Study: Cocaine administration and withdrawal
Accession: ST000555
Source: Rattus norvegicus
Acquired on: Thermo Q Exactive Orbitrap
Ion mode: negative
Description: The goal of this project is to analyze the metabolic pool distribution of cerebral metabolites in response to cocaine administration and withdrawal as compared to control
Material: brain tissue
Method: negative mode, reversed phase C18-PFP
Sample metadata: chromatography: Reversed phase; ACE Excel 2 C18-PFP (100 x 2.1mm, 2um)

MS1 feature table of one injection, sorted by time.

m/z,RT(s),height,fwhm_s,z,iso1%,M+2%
475.0,309,1.6e4,3,-,-,-
93.0,309,1.2e4,9,-,-,-
447.3,309,1.2e4,6,-,-,-
796.3,309,1.2e4,2,-,-,-
580.3,309,1.0e4,2,1,46,-
513.0,309,1.0e4,6,-,-,-
806.3,309,9.3e3,3,-,-,-
931.2,309,9.2e3,6,-,-,-
515.3,309,7.4e3,3,-,-,-
779.6,309,6.7e3,7,-,-,-
527.1,309,6.4e3,4,-,-,-
747.5,309,5.9e3,4,-,-,-
785.5,309,5.7e3,4,-,-,-
138.1,309,5.6e3,8,-,-,-
601.2,309,5.6e3,2,-,-,-
501.2,309,5.2e3,8,-,-,-
949.3,310,3.5e4,2,-,-,-
428.9,310,3.5e4,2,-,-,-
203.2,310,2.6e4,1,-,-,-
415.1,310,1.6e4,3,-,-,-
749.1,310,1.2e4,3,-,-,-
429.4,310,1.1e4,4,-,-,-
800.1,310,9.4e3,8,-,-,-
87.0,310,9.2e3,7,-,-,-
790.4,310,7.9e3,8,-,-,-
284.3,310,7.9e3,8,-,-,-
169.1,310,7.0e3,7,-,-,-
959.7,310,6.5e3,3,-,-,-
489.4,310,6.3e3,5,-,-,-
508.4,310,6.0e3,4,-,-,-
149.3,310,5.9e3,4,-,-,-
342.4,310,5.9e3,4,-,-,-
322.3,310,5.6e3,6,-,-,-
398.1,310,2.7e4,2,-,-,-
385.2,310,2.6e4,2,-,-,-
864.5,310,2.5e4,2,-,-,-
367.4,310,1.5e4,2,-,-,-
926.7,310,1.4e4,6,-,-,-
596.2,310,1.3e4,2,-,-,-
205.2,310,9.3e3,5,-,-,-
768.4,310,9.3e3,4,-,-,-
709.3,310,8.4e3,6,-,-,-
952.9,310,8.0e3,4,-,-,-
727.0,310,7.2e3,3,-,-,-
555.6,310,6.3e3,2,-,-,-
545.0,310,5.5e3,3,-,-,-
705.1,311,3.8e4,2,1,37,29
343.3,311,1.9e4,3,1,32,-
766.4,311,1.4e4,2,-,-,-
780.7,311,1.3e4,5,1,33,-
309.2,311,1.3e4,5,-,-,-
480.2,311,1.1e4,4,1,43,-
804.3,311,9.6e3,2,-,-,-
280.4,311,8.2e3,3,-,-,-
741.3,311,7.2e3,2,-,-,-
759.1,311,7.1e3,2,-,-,-
163.2,311,6.5e3,2,-,-,-
807.5,311,6.3e3,2,-,-,-
338.3,311,6.0e3,11,-,-,-
406.3,311,5.3e3,2,-,-,-
263.2,311,3.3e4,2,-,-,-
359.2,311,2.4e4,3,-,-,-
649.4,311,1.7e4,2,1,35,-
417.3,311,1.4e4,2,-,-,-
814.6,311,1.3e4,4,-,-,-
262.2,311,1.3e4,3,-,-,-
433.5,311,1.1e4,3,-,-,-
716.7,311,1.1e4,5,-,-,-
823.6,311,1.1e4,3,-,-,-
770.6,311,1.0e4,4,-,-,-
360.4,311,9.9e3,11,-,-,-
478.3,311,9.8e3,3,-,-,-
849.4,311,8.0e3,3,-,-,-
817.1,311,6.4e3,3,-,-,-
957.2,311,5.7e3,3,-,-,-
440.4,311,5.5e3,10,-,-,-
693.4,311,5.4e3,3,-,-,-
285.3,311,3.7e4,2,-,-,-
590.4,311,1.7e4,2,-,-,-
890.8,311,1.5e4,2,-,-,-
915.3,311,1.3e4,2,-,-,-
829.4,311,1.2e4,4,-,-,-
776.1,311,1.1e4,3,-,-,-
388.4,311,9.4e3,3,-,-,-
606.3,311,8.4e3,4,-,-,-
715.5,311,8.2e3,7,-,-,-
889.8,311,7.4e3,2,-,-,-
422.3,311,6.5e3,4,-,-,-
895.1,311,6.4e3,5,1,79,-
599.4,311,6.2e3,4,-,-,-
886.2,311,5.7e3,2,-,-,-
376.3,311,5.3e3,2,-,-,-
950.0,312,2.9e4,8,-,-,-
881.8,312,2.1e4,1,-,-,-
287.1,312,1.8e4,3,-,-,-
810.6,312,1.4e4,6,-,-,-
198.3,312,1.1e4,3,-,-,-
813.7,312,1.0e4,4,-,-,-
369.2,312,9.8e3,6,-,-,-
95.0,312,6.8e3,2,-,-,-
